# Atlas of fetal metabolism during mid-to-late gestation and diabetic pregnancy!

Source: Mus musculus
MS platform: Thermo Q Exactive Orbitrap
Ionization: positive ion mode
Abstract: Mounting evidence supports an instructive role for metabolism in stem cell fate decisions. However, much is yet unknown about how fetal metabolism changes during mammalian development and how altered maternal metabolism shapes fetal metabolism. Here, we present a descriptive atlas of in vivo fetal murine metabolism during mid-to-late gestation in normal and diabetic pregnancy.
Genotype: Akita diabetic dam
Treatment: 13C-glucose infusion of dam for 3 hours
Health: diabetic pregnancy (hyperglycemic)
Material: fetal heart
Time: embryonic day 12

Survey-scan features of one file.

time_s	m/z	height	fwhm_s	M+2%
403	463.194	4.2e4	16	-
403	290.063	4.0e4	19	-
403	246.181	4.0e4	19	-
403	491.196	3.0e4	16	-
403	518.198	2.4e4	13	-
403	219.097	2.4e4	16	-
403	469.215	2.4e4	16	-
403	464.198	2.3e4	16	-
403	278.018	1.9e4	16	-
403	296.083	1.7e4	16	-
403	198.123	1.5e4	26	-
403	218.138	1.2e4	26	-
406	148.097	1.8e5	29	-
406	212.104	1.4e5	48	-
406	164.029	1.3e5	19	-
406	208.078	9.2e4	23	-
406	234.097	9.1e4	29	-
406	189.106	6.9e4	29	-
406	120.083	6.7e4	19	-
406	176.128	6.6e4	19	-
406	120.048	5.7e4	19	-
406	120.072	5.7e4	16	-
406	120.056	5.1e4	16	-
406	416.156	4.8e4	19	-
406	314.084	4.7e4	16	-
406	212.078	4.7e4	26	-
406	310.112	4.5e4	22	-
406	486.180	3.7e4	16	-
406	120.059	3.5e4	19	-
406	235.100	3.5e4	22	-
406	212.121	3.5e4	13	-
406	375.116	3.5e4	13	-
406	406.131	3.5e4	16	-
406	210.085	3.1e4	19	-
406	292.102	3.1e4	19	-
406	144.065	2.6e4	32	-
406	251.054	2.4e4	19	-
406	203.072	2.1e4	26	-
406	260.171	2.0e4	19	-
406	290.170	1.9e4	13	-
406	439.210	1.8e4	22	-
406	166.086	1.5e4	16	-
406	117.070	1.4e4	22	-
410	444.150	2.0e5	16	-
410	236.073	1.9e5	19	-
410	212.060	1.9e5	48	-
410	193.094	1.7e5	71	-
410	249.037	1.5e5	16	-
410	735.233	1.2e5	19	-
410	212.012	9.5e4	22	-
410	358.196	9.0e4	19	-
410	142.047	7.4e4	16	-
410	202.068	7.0e4	23	-
410	212.116	6.8e4	26	-
410	212.135	6.8e4	13	-
410	121.063	6.5e4	19	-
410	382.200	5.9e4	42	-
410	312.116	5.7e4	13	-
410	212.052	5.7e4	58	-
410	237.107	4.3e4	22	-
410	274.187	4.2e4	19	-
410	221.042	3.9e4	16	-
410	362.101	3.7e4	19	-
410	219.026	3.7e4	26	-
410	252.048	3.5e4	23	-
410	302.144	3.2e4	16	-
410	184.089	2.9e4	26	-
410	198.043	2.9e4	13	-
410	208.089	2.7e4	16	-
410	487.278	2.1e4	13	-
410	216.066	2.1e4	19	-
410	502.275	2.0e4	13	-
410	148.060	2.0e4	32	-
410	468.243	2.0e4	29	-
410	174.112	1.9e4	23	-
410	168.069	1.9e4	29	-
410	186.096	1.7e4	16	-
413	212.105	1.9e5	25	-
413	210.097	1.9e5	22	-
413	120.080	1.8e5	19	-
413	213.094	1.3e5	61	-
413	198.097	1.3e5	39	-
413	237.076	1.2e5	13	21
413	120.100	1.0e5	19	-
413	120.062	9.8e4	19	-
413	186.107	9.4e4	42	-
413	330.139	8.3e4	16	-
413	294.117	7.4e4	13	-
413	212.081	7.3e4	41	-
413	176.091	6.4e4	25	-
413	162.076	5.3e4	39	-
413	195.088	4.8e4	278	-
413	360.149	4.7e4	13	-
413	212.111	4.3e4	22	-
413	240.117	4.3e4	25	-
413	120.072	4.3e4	16	-
413	161.092	4.2e4	22	-
413	189.087	4.2e4	29	-
413	240.086	3.8e4	13	-
413	232.121	3.5e4	19	-
413	502.143	3.5e4	13	-
413	346.106	3.4e4	29	-
413	120.054	3.0e4	16	-
413	84.045	2.9e4	16	-
413	345.187	2.9e4	16	-
413	401.247	2.3e4	35	-
413	175.060	2.2e4	13	-
413	157.049	2.1e4	19	-
413	199.169	2.0e4	29	-
413	174.076	2.0e4	19	-
413	304.247	1.9e4	29	-
413	212.341	1.6e4	26	-
416	120.051	1.6e5	22	-
416	383.086	1.6e5	22	-
416	128.017	1.3e5	13	-
416	401.214	7.4e4	25	-
416	231.097	6.2e4	22	-
416	273.017	6.0e4	16	-
416	146.165	4.6e4	45	-
416	338.181	4.6e4	19	-
416	223.092	4.5e4	16	-
416	233.113	3.4e4	25	-
419	495.108	1.8e5	13	-
419	773.076	1.8e5	13	-
419	523.047	1.5e5	13	-
419	398.032	1.5e5	13	-
419	364.116	6.4e4	25	-
419	223.081	5.7e4	19	-
419	219.134	5.3e4	16	-
419	284.080	5.0e4	13	-
419	332.090	4.8e4	19	-
419	247.076	2.4e4	22	-
422	280.091	1.9e5	31	-
422	126.016	1.6e5	22	-
422	336.087	1.3e5	25	-
422	126.059	1.2e5	25	-
422	174.087	1.2e5	25	-
422	92.061	1.2e5	9	-
422	312.139	1.1e5	28	-
422	247.140	9.0e4	16	-
422	314.146	8.3e4	152	-
422	86.061	7.6e4	74	-
422	212.138	7.1e4	16	-
422	337.109	5.8e4	25	-
422	212.176	4.6e4	32	-
422	217.107	4.5e4	318	-
422	173.092	2.8e4	35	-
426	518.091	1.8e5	19	-
426	170.057	1.6e5	25	-
426	469.197	1.3e5	28	-
426	126.002	1.1e5	25	-
426	212.063	1.1e5	31	-
426	751.093	9.0e4	19	-
426	876.107	7.9e4	16	-
426	132.048	6.8e4	32	-
426	196.060	4.5e4	19	-
426	520.086	4.1e4	16	-
426	250.150	3.2e4	13	-
426	245.149	2.9e4	32	-
429	393.077	1.8e5	16	-
429	262.103	1.8e5	13	-
429	127.019	1.4e5	22	-
429	378.046	1.3e5	19	-
429	283.109	1.1e5	22	-
429	257.080	1.1e5	16	-
429	110.007	9.2e4	16	-
429	71.073	8.4e4	22	-
429	361.087	5.0e4	16	-
429	90.044	4.7e4	16	-
429	114.055	4.6e4	28	-
429	248.169	4.1e4	16	-
429	80.964	2.8e4	16	-
432	258.144	1.4e5	28	-
432	515.212	1.3e5	19	-
432	98.984	1.0e5	22	-
432	468.108	1.0e5	16	-
432	257.778	7.5e4	22	-
432	90.032	7.3e4	28	-
432	126.032	7.2e4	19	-
432	633.152	6.5e4	22	-
432	446.158	6.1e4	25	-
432	252.033	4.5e4	16	-
435	258.056	2.0e5	22	-
435	126.040	1.8e5	28	-
435	715.127	1.3e5	22	-
435	72.056	6.9e4	12	-
435	258.441	5.9e4	22	-
435	131.082	5.8e4	35	-
435	508.138	5.4e4	25	-
438	90.064	1.2e5	25	-
438	125.985	8.9e4	32	-
438	91.052	6.9e4	19	-
438	405.208	6.2e4	22	-
438	93.055	4.5e4	19	-
438	93.075	4.0e4	19	-
438	252.144	3.7e4	79	-
438	508.104	3.7e4	16	-
438	329.004	3.1e4	85	-
441	147.122	1.6e5	31	-
441	147.067	1.4e5	28	-
441	272.079	1.3e5	31	-
441	90.046	9.9e4	25	-
441	522.119	8.3e4	13	-
441	87.079	7.6e4	22	-
441	735.098	7.4e4	13	-
441	136.061	6.9e4	38	-
441	272.091	5.9e4	22	-
441	87.056	4.7e4	25	-
441	360.055	4.4e4	16	-
441	207.159	4.1e4	79	-
441	237.037	3.9e4	16	-
441	102.128	3.8e4	25	-
444	485.070	1.2e5	19	-
444	610.084	1.0e5	13	-
447	101.071	2.0e5	25	-
447	171.076	1.5e5	31	-
447	789.129	1.5e5	22	-
447	131.955	9.4e4	22	-
447	73.790	9.1e4	19	-
447	92.017	8.6e4	22	-
447	914.142	7.8e4	16	-
447	278.099	7.0e4	25	-
447	245.113	6.9e4	22	-
447	217.129	5.7e4	16	-
447	669.131	4.9e4	16	-
451	147.100	2.0e5	25	-
451	321.114	1.7e5	19	-
451	152.093	1.4e5	28	-
451	123.055	1.4e5	28	-
451	268.102	1.3e5	28	-
451	212.084	1.2e5	31	-
451	149.063	1.1e5	13	-
451	132.099	1.1e5	16	-
451	150.080	9.1e4	22	-
451	130.066	8.3e4	25	-
451	130.033	8.1e4	28	-
451	367.149	7.6e4	22	-
451	360.170	6.5e4	19	-
451	244.112	6.3e4	28	-
451	559.157	6.3e4	25	-
451	274.122	6.2e4	22	-
451	189.123	5.9e4	22	-
451	542.067	4.9e4	19	-
451	239.095	4.4e4	19	-
451	116.034	4.0e4	16	-
451	131.047	3.3e4	19	-
454	110.071	1.9e5	37	-
454	169.058	1.8e5	22	-
454	238.092	1.3e5	34	-
454	147.085	1.2e5	28	-
454	147.059	9.9e4	16	-
454	397.094	7.7e4	16	-
454	434.143	7.2e4	16	-
454	269.106	5.1e4	25	-
454	146.165	4.8e4	66	-
454	324.149	4.0e4	21	-
454	156.097	3.3e4	22	-
457	155.042	9.9e4	19	-
457	295.113	9.1e4	22	-
457	220.081	6.8e4	19	-
457	323.144	5.2e4	19	-
457	167.033	4.9e4	15	-
457	433.105	4.8e4	19	-
457	212.052	4.6e4	25	-
457	168.032	4.5e4	21	-
457	344.148	4.3e4	12	-
457	301.133	3.7e4	15	-
457	219.097	3.6e4	19	-
457	201.123	3.0e4	12	-
460	212.106	1.3e5	25	-
460	595.157	6.9e4	21	-
460	157.074	5.7e4	25	-
460	272.171	5.3e4	15	-
460	330.140	5.1e4	22	-
460	212.116	4.7e4	25	-
460	316.076	4.0e4	31	-
460	173.092	3.1e4	15	-
460	172.153	3.0e4	25	-
460	270.108	2.6e4	12	-
463	330.072	2.0e5	21	-
463	519.178	1.5e5	21	-
463	318.129	1.1e5	31	-
463	148.053	9.7e4	31	-
463	265.023	8.9e4	21	-
463	273.074	8.6e4	18	-
463	310.056	6.9e4	27	-
463	657.273	6.6e4	12	-
463	266.123	6.5e4	15	-
463	531.135	5.7e4	15	-
463	212.178	5.4e4	22	-
463	276.084	5.4e4	27	-
463	296.090	4.9e4	21	-
463	315.142	4.5e4	25	-
463	135.066	4.0e4	46	-
463	161.128	4.0e4	21	-
463	615.173	3.9e4	12	-
463	158.117	3.9e4	25	-
463	296.116	3.8e4	22	-
463	499.160	3.1e4	12	-
463	316.161	2.8e4	18	-
463	311.059	2.4e4	15	-
463	179.048	2.4e4	12	-
466	148.040	1.9e5	34	-
466	435.127	1.9e5	21	-
466	293.091	1.8e5	24	-
466	361.182	1.0e5	15	-
466	437.134	9.1e4	25	-
466	361.154	9.0e4	34	-
466	301.142	8.0e4	18	-
466	438.137	7.0e4	18	-
466	596.157	4.4e4	18	-
466	393.116	3.9e4	15	-
469	359.147	1.8e5	34	-
469	629.251	1.7e5	22	-
469	360.150	1.5e5	57	-
469	436.131	1.2e5	21	-
469	441.147	1.0e5	21	-
469	270.064	1.0e5	34	-
469	305.100	6.5e4	24	-
469	148.069	5.7e4	12	-
469	148.035	4.5e4	31	-
469	160.097	4.3e4	184	-
472	102.055	1.9e5	34	-
472	148.054	1.9e5	28	-
472	184.111	1.7e5	22	-
472	477.160	1.6e5	25	-
472	183.875	1.6e5	28	-
472	84.045	1.4e5	22	-
472	149.057	1.2e5	28	-
472	326.237	1.1e5	22	-
472	175.071	9.9e4	28	-
472	148.065	9.4e4	31	-
472	474.150	7.6e4	25	-
472	203.074	7.2e4	25	-
472	150.047	7.0e4	28	-
472	499.142	6.1e4	25	-
472	238.045	4.7e4	34	-
472	80.973	4.4e4	25	-
472	109.060	4.2e4	28	-
475	98.984	1.9e5	19	-
475	202.070	1.7e5	25	-
475	367.115	1.5e5	12	-
475	493.122	1.3e5	28	-
475	367.060	1.3e5	19	-
475	339.107	1.0e5	19	-
475	654.205	8.2e4	16	-
475	86.096	7.7e4	19	-
475	513.138	7.6e4	31	-
475	799.239	6.6e4	28	-
475	204.078	6.2e4	18	-
475	331.126	5.6e4	18	-
475	104.107	4.7e4	19	-
475	264.047	4.5e4	50	-
475	104.062	3.8e4	25	-
475	299.305	3.5e4	82	-
475	330.169	3.4e4	193	-
475	168.123	3.3e4	60	-
478	339.142	1.4e5	25	-
478	550.205	1.2e5	13	-
478	331.069	1.0e5	25	-
478	148.108	1.0e5	31	-
478	578.226	9.6e4	16	-
478	355.114	6.7e4	25	-
478	276.195	5.6e4	640	-
478	377.150	5.5e4	22	-
478	91.784	5.4e4	16	-
478	148.085	5.0e4	34	-
478	422.204	4.8e4	28	-
478	90.092	3.9e4	43	-
478	150.116	3.9e4	25	-
478	83.061	3.3e4	76	-
478	149.112	3.1e4	25	-
481	297.588	1.4e5	19	-
481	354.111	8.9e4	19	-
481	103.059	7.0e4	28	-
481	421.111	6.9e4	25	-
481	146.980	6.6e4	215	-
481	203.114	5.5e4	22	-
481	71.073	4.1e4	28	-
481	338.341	3.9e4	38	-
485	359.168	1.3e5	19	-
485	336.139	8.6e4	25	-
485	325.119	7.1e4	25	-
485	318.047	5.3e4	16	-
488	222.029	1.7e5	28	-
488	428.178	1.5e5	19	-
488	381.102	1.4e5	16	-
488	351.109	1.3e5	16	-
488	144.065	9.1e4	22	-
488	246.079	8.8e4	41	-
488	582.209	7.0e4	13	-
488	164.091	5.4e4	22	-
488	417.142	5.1e4	34	-
488	263.049	4.9e4	34	-
488	134.027	4.5e4	26	-
488	617.179	3.7e4	82	-
488	387.190	2.9e4	19	-
488	341.099	2.9e4	13	-
488	135.030	2.1e4	13	-
491	88.040	1.5e5	22	-
